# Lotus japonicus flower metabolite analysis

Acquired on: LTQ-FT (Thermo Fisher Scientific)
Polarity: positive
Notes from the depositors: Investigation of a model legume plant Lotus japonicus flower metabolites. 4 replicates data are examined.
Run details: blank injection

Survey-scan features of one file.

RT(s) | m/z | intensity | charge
461 | 378.358 | 2.4e3 | -
461 | 238.201 | 1.6e3 | -
463 | 306.264 | 2.0e3 | -
467 | 304.248 | 1.7e3 | -
471 | 295.262 | 3.2e3 | -
471 | 378.358 | 1.8e3 | -
474 | 296.271 | 3.2e3 | -
475 | 1221.986 | 2.5e3 | -
477 | 252.213 | 1.7e3 | -
480 | 304.248 | 2.0e3 | -
483 | 324.217 | 2.7e3 | -
486 | 306.264 | 1.7e3 | -
487 | 238.201 | 1.9e3 | -
490 | 611.185 | 2.5e3 | -
492 | 306.264 | 3.0e3 | -
492 | 295.262 | 2.4e3 | -
493 | 296.271 | 2.6e3 | -
501 | 295.262 | 2.5e3 | -
507 | 1222.015 | 2.4e3 | -
507 | 611.185 | 2.8e3 | -
510 | 306.264 | 2.3e3 | -
513 | 323.298 | 3.3e3 | -
515 | 295.262 | 2.5e3 | -
517 | 378.358 | 2.2e3 | -
517 | 611.185 | 2.1e3 | -
518 | 296.271 | 3.4e3 | -
522 | 323.298 | 3.4e3 | -
532 | 306.264 | 2.8e3 | -
533 | 296.270 | 2.9e3 | -
539 | 295.262 | 2.6e3 | -
539 | 611.186 | 2.1e3 | -
545 | 324.207 | 2.9e3 | -
545 | 323.298 | 2.7e3 | -
545 | 611.184 | 2.3e3 | -
550 | 296.271 | 2.7e3 | -
550 | 306.264 | 2.2e3 | -
559 | 295.262 | 2.6e3 | -
559 | 304.248 | 1.9e3 | -
560 | 306.264 | 4.0e3 | -
565 | 279.159 | 2.2e3 | -
566 | 238.201 | 2.2e3 | -
573 | 323.298 | 2.4e3 | -
576 | 1122.003 | 2.1e3 | -
587 | 296.271 | 2.7e3 | -
589 | 323.298 | 1.9e3 | -
591 | 304.248 | 2.1e3 | -
595 | 306.264 | 1.8e3 | -
597 | 279.159 | 3.2e3 | -
602 | 611.186 | 2.3e3 | -
603 | 252.213 | 1.5e3 | -
604 | 296.271 | 2.3e3 | -
608 | 323.298 | 2.5e3 | -
610 | 611.185 | 2.7e3 | -
610 | 324.217 | 2.6e3 | -
610 | 295.262 | 2.0e3 | -
610 | 306.264 | 1.6e3 | -
612 | 296.271 | 1.7e3 | -
615 | 229.143 | 1.9e3 | -
617 | 306.264 | 2.4e3 | -
620 | 304.248 | 1.5e3 | -
621 | 296.271 | 2.8e3 | -
624 | 229.143 | 2.4e3 | -
627 | 274.201 | 1.4e3 | -
629 | 1221.985 | 2.0e3 | -
635 | 296.270 | 1.9e3 | -
637 | 323.299 | 2.9e3 | -
642 | 304.248 | 1.9e3 | -
644 | 306.264 | 2.4e3 | -
644 | 295.262 | 2.2e3 | -
645 | 208.191 | 2.4e3 | -
646 | 279.159 | 2.6e3 | -
649 | 295.262 | 2.0e3 | -
654 | 611.185 | 2.6e3 | -
657 | 323.298 | 2.2e3 | -
657 | 238.201 | 1.4e3 | -
658 | 296.270 | 2.0e3 | -
663 | 296.271 | 2.1e3 | -
667 | 279.159 | 2.1e3 | -
667 | 304.248 | 1.9e3 | -
670 | 323.298 | 2.7e3 | -
670 | 225.189 | 2.1e3 | -
673 | 208.191 | 1.3e3 | -
674 | 306.264 | 2.5e3 | -
675 | 296.270 | 2.7e3 | -
675 | 295.262 | 2.3e3 | -
676 | 611.185 | 2.2e3 | -
677 | 304.249 | 1.6e3 | -
679 | 279.159 | 2.3e3 | -
688 | 295.262 | 2.2e3 | -
691 | 296.271 | 2.1e3 | -
692 | 323.299 | 2.2e3 | -
693 | 611.185 | 2.2e3 | -
696 | 296.270 | 2.1e3 | -
699 | 279.159 | 1.9e3 | -
701 | 611.185 | 2.3e3 | -
704 | 323.298 | 2.5e3 | -
708 | 378.358 | 1.9e3 | -
712 | 296.271 | 2.3e3 | -
719 | 208.191 | 1.9e3 | -
720 | 295.262 | 2.2e3 | -
722 | 296.270 | 1.7e3 | -
723 | 304.248 | 2.1e3 | -
725 | 323.299 | 1.7e3 | -
726 | 295.262 | 2.2e3 | -
728 | 306.264 | 1.9e3 | -
729 | 279.159 | 3.0e3 | -
730 | 304.248 | 1.2e3 | -
737 | 306.264 | 2.3e3 | -
739 | 323.299 | 2.1e3 | -
739 | 279.159 | 2.0e3 | -
740 | 436.331 | 1.7e3 | -
742 | 208.191 | 2.2e3 | -
747 | 213.018 | 2.1e3 | -
751 | 238.201 | 1.5e3 | -
753 | 295.262 | 2.4e3 | -
757 | 296.271 | 2.4e3 | -
757 | 279.159 | 2.0e3 | -
763 | 296.267 | 1.7e3 | -
770 | 208.191 | 1.8e3 | -
773 | 378.358 | 2.1e3 | -
773 | 611.184 | 2.0e3 | -
778 | 295.262 | 2.3e3 | -
778 | 1222.006 | 1.7e3 | -
779 | 378.357 | 1.7e3 | -
781 | 271.274 | 2.9e3 | -
793 | 323.299 | 2.3e3 | -
794 | 279.159 | 3.3e3 | -
798 | 246.170 | 1.7e3 | -
802 | 296.270 | 1.8e3 | -
803 | 324.217 | 2.9e3 | -
803 | 213.018 | 1.7e3 | -
803 | 246.170 | 1.4e3 | -
810 | 323.299 | 1.9e3 | -
813 | 295.262 | 1.7e3 | -
815 | 611.185 | 2.2e3 | -
825 | 611.186 | 2.4e3 | -
829 | 238.201 | 1.3e3 | -
831 | 295.262 | 1.9e3 | -
836 | 279.159 | 1.6e3 | -
839 | 304.248 | 1.6e3 | -
841 | 611.184 | 2.8e3 | -
842 | 296.271 | 2.7e3 | -
846 | 238.201 | 1.4e3 | -
855 | 611.185 | 2.7e3 | -
855 | 208.191 | 1.8e3 | -
856 | 225.189 | 1.5e3 | -
858 | 296.271 | 2.1e3 | -
862 | 611.185 | 2.3e3 | -
866 | 271.274 | 2.8e3 | -
868 | 296.271 | 2.1e3 | -
868 | 323.298 | 2.0e3 | -
870 | 279.159 | 1.9e3 | -
872 | 213.018 | 1.8e3 | -
876 | 238.201 | 1.4e3 | -
877 | 208.191 | 1.9e3 | -
878 | 213.018 | 2.2e3 | -
881 | 323.298 | 1.9e3 | -
883 | 296.269 | 2.1e3 | -
884 | 295.262 | 2.0e3 | -
886 | 611.185 | 2.1e3 | -
888 | 238.201 | 1.7e3 | -
889 | 240.180 | 1.2e3 | -
896 | 611.184 | 2.4e3 | -
898 | 296.271 | 2.2e3 | -
899 | 323.298 | 2.2e3 | -
899 | 213.018 | 1.8e3 | -
903 | 295.262 | 2.2e3 | -
906 | 323.299 | 1.8e3 | -
907 | 378.359 | 2.4e3 | -
910 | 238.201 | 2.2e3 | -
911 | 271.274 | 2.7e3 | -
914 | 240.181 | 1.7e3 | -
916 | 296.270 | 2.1e3 | -
917 | 279.159 | 1.7e3 | -
919 | 611.185 | 2.6e3 | -
923 | 296.271 | 2.2e3 | -
923 | 208.191 | 2.0e3 | -
924 | 238.201 | 2.3e3 | -
926 | 271.274 | 2.3e3 | -
934 | 323.299 | 2.2e3 | -
936 | 296.267 | 1.4e3 | -
938 | 295.262 | 2.1e3 | -
938 | 208.191 | 2.0e3 | -
940 | 268.239 | 1.9e3 | -
944 | 611.185 | 2.9e3 | -
944 | 323.299 | 1.6e3 | -
945 | 324.217 | 2.9e3 | -
946 | 295.262 | 1.9e3 | -
951 | 213.018 | 2.1e3 | -
951 | 296.270 | 2.0e3 | -
954 | 238.201 | 1.6e3 | -
954 | 208.191 | 1.5e3 | -
958 | 296.271 | 2.9e3 | -
968 | 611.185 | 2.4e3 | -
971 | 271.274 | 2.6e3 | -
980 | 213.018 | 1.7e3 | -
980 | 324.217 | 1.6e3 | -
982 | 464.374 | 4.0e3 | -
983 | 208.190 | 1.7e3 | -
984 | 213.018 | 2.7e3 | -
